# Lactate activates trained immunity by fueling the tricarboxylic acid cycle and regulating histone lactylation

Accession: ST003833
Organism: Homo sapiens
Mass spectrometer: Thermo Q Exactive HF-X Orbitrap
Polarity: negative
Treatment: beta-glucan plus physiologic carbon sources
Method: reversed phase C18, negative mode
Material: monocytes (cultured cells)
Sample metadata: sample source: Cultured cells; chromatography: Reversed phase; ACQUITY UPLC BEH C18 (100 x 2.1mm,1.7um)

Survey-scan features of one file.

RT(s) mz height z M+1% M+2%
559 104.9539 3.1e4 - - -
559 481.2568 1.3e4 - - -
560 271.2276 7.7e4 1 18 -
560 157.0119 2.9e4 - - -
560 417.2854 2.3e4 1 24 -
560 278.9239 1.5e4 - - -
560 422.2832 1.2e4 - - -
560 97.0118 9.9e3 - - -
560 288.9527 6.6e4 - - -
560 220.1468 2.8e4 - - -
560 328.9454 2.7e4 - - -
560 305.2121 2.4e4 - - -
560 257.2120 2.1e4 - - -
560 424.9273 1.5e4 - - -
560 413.2476 1.2e4 - - -
561 693.5448 2.4e4 - - -
561 645.5328 1.8e4 1 49 -
561 505.2565 1.4e4 - - -
561 306.9190 1.4e4 - - -
561 604.2443 1.2e4 - - -
561 421.2263 4.8e4 1 23 -
561 238.9315 1.6e4 - - -
562 248.9602 1.0e5 - - -
562 180.9731 1.0e5 - - -
562 377.2585 6.7e4 - - -
562 316.9478 5.5e4 - - -
562 397.2264 4.4e4 - - -
562 375.2746 3.0e4 - - -
562 360.2215 2.6e4 - - -
562 94.5706 2.0e4 - - -
562 523.2366 1.6e4 - - -
562 477.1971 1.5e4 - - -
562 291.2001 1.3e4 - - -
562 311.2590 1.2e4 - - -
562 378.2902 1.2e4 - - -
562 759.5275 1.0e4 - - -
562 130.9442 2.2e5 - - -
562 321.2434 1.4e5 1 23 -
562 536.2982 1.8e4 - - -
563 341.2119 1.9e4 - - -
563 484.3273 1.4e4 - - -
563 411.2154 9.9e3 - - -
563 343.2278 1.4e5 1 21 -
563 323.2591 1.1e5 1 18 -
563 331.2674 5.7e4 - - -
563 581.4607 3.0e4 1 27 -
563 145.9237 1.0e4 - - -
564 249.1858 2.7e5 1 16 -
564 419.3010 3.8e4 1 14 -
564 317.1734 1.9e4 - - -
564 663.5062 1.6e4 - - -
564 441.2524 1.0e4 - - -
564 96.9601 4.8e4 - - -
564 393.2949 1.7e4 - - -
564 512.2985 1.5e4 - - -
564 377.2294 1.5e4 - - -
564 694.5396 1.1e4 - - -
565 269.2120 7.2e4 - - -
565 377.2853 3.6e4 - - -
565 332.2710 1.2e4 - - -
565 363.2152 3.0e4 - - -
565 137.0245 2.4e4 - - -
565 357.1893 1.8e4 - - -
566 643.2898 1.5e5 1 36 -
566 116.9209 8.3e4 1 9 11
566 116.9286 7.4e4 - - -
566 481.2565 5.7e4 1 25 -
566 755.2675 4.4e4 - - -
566 555.3477 3.6e4 - - -
566 113.9263 3.5e4 - - -
566 131.9444 3.2e4 - - -
566 627.5035 3.0e4 1 42 -
566 185.0820 1.8e4 - - -
566 371.2590 1.1e4 - - -
566 677.2506 1.0e4 - - -
566 687.2786 1.4e5 1 34 10
566 144.9235 7.4e4 - - -
566 301.1659 7.2e4 - - -
566 663.2770 2.4e4 - - -
566 407.2916 2.1e4 - - -
566 337.1425 1.9e4 - - -
566 666.0601 1.7e4 1 50 -
566 128.9498 1.4e4 - - -
566 746.4660 1.3e4 1 63 -
566 378.1534 1.0e4 - - -
567 568.2683 1.8e5 1 31 -
567 171.9470 3.2e4 - - -
567 590.2498 2.2e4 - - -
567 311.2016 1.5e4 - - -
568 225.1859 1.2e5 1 18 -
568 544.2671 3.5e4 - - -
568 766.3004 1.9e4 - - -
568 73.2960 1.8e4 - - -
568 435.2951 1.7e4 - - -
568 557.4609 1.6e4 - - -
568 309.2435 1.6e4 - - -
568 439.2012 1.5e4 - - -
568 81.2975 1.5e4 - - -
568 329.2485 1.2e4 - - -
568 117.9287 1.1e4 - - -
568 556.2764 8.3e4 - - -
568 393.1714 5.6e4 1 24 -
568 361.1670 3.1e4 - - -
568 117.9191 2.1e4 - - -
568 415.2465 1.8e4 - - -
568 461.1585 1.8e4 - - -
569 575.2602 3.4e4 - - -
569 417.2855 2.3e4 - - -
569 663.2919 1.5e4 - - -
570 319.2278 1.1e5 1 19 -
570 711.2778 1.8e4 - - -
571 99.9258 8.6e4 - - -
571 823.2533 1.7e4 - - -
571 653.3020 1.3e4 - - -
571 71.4785 1.2e4 - - -
571 677.2503 1.1e4 - - -
571 213.1860 1.0e4 - - -
572 687.2787 2.0e5 1 31 7
572 154.8245 1.0e5 - - -
572 116.9286 8.6e4 - - -
572 144.9236 7.5e4 - - -
572 755.2671 4.2e4 1 39 -
572 231.9315 4.1e4 - - -
572 155.0754 3.1e4 - - -
572 154.8265 2.6e4 - - -
572 191.9188 2.2e4 - - -
572 241.0118 1.5e4 - - -
572 112.9716 1.4e4 - - -
572 439.1651 1.2e4 - - -
572 227.8955 1.0e4 - - -
572 512.2986 9.4e4 1 24 -
572 173.9262 3.9e4 - - -
572 152.9960 3.2e4 - - -
572 187.9419 2.8e4 - - -
572 390.9062 2.4e4 - - -
572 469.2567 2.3e4 - - -
572 483.2517 1.5e4 - - -
572 143.9157 1.1e4 - - -
572 460.3277 9.8e3 - - -
573 652.3264 1.6e5 1 38 -
573 590.2500 4.7e4 1 37 -
573 134.8948 4.5e4 - - -
573 586.3152 3.8e4 1 41 -
573 450.1664 3.5e4 - - -
573 102.9320 2.6e4 - - -
573 381.2596 2.4e4 1 27 40
573 173.0820 1.6e4 - - -
573 136.8918 1.4e4 - - -
573 411.2508 1.2e4 - - -
573 148.8243 1.1e4 - - -
573 208.9214 1.1e4 - - -
573 582.2846 1.0e4 - - -
573 486.2555 1.0e4 - - -
574 531.2718 1.7e5 1 30 -
574 544.2669 1.2e5 1 28 -
574 101.9338 1.1e5 1 6 -
574 445.2210 9.6e4 1 19 43
574 269.2119 7.7e4 - - -
574 645.3063 6.1e4 - - -
574 394.2627 4.7e4 1 22 -
574 459.2367 4.6e4 1 19 39
574 663.2774 4.1e4 - - -
574 775.5314 3.4e4 1 49 -
574 538.3142 3.3e4 - - -
574 498.2621 3.1e4 1 23 -
574 145.0507 2.9e4 - - -
574 472.2398 2.6e4 - - -
574 628.3268 2.5e4 - - -
574 431.1922 2.4e4 - - -
574 129.9364 2.1e4 - - -
574 623.2614 2.0e4 - - -
574 658.2388 1.7e4 - - -
574 578.2889 1.7e4 - - -
574 731.2652 1.3e4 - - -
574 264.1602 1.3e4 - - -
574 452.1632 1.1e4 - - -
574 435.2781 1.1e4 - - -
574 459.2513 1.1e4 - - -
574 566.2506 1.0e4 - - -
574 275.2014 2.0e5 1 19 -
574 562.3155 6.6e4 1 34 -
574 98.9392 4.8e4 - - -
574 520.2669 4.4e4 1 21 75
574 610.3168 3.2e4 - - -
574 474.2622 2.4e4 - - -
574 399.2686 2.1e4 - - -
574 746.4657 1.8e4 - - -
574 287.2014 1.4e4 - - -
574 826.5622 1.3e4 - - -
575 460.1949 2.7e4 1 27 -
575 552.2718 2.6e4 - - -
575 575.2603 9.9e4 1 29 -
575 345.2434 4.6e4 1 26 -
575 643.2488 3.5e4 1 29 -
575 126.8202 3.0e4 - - -
575 531.3462 2.2e4 - - -
575 711.2362 1.3e4 - - -
576 239.0595 6.8e4 - - -
576 603.5024 3.5e4 1 33 -
576 339.2150 3.4e4 - - -
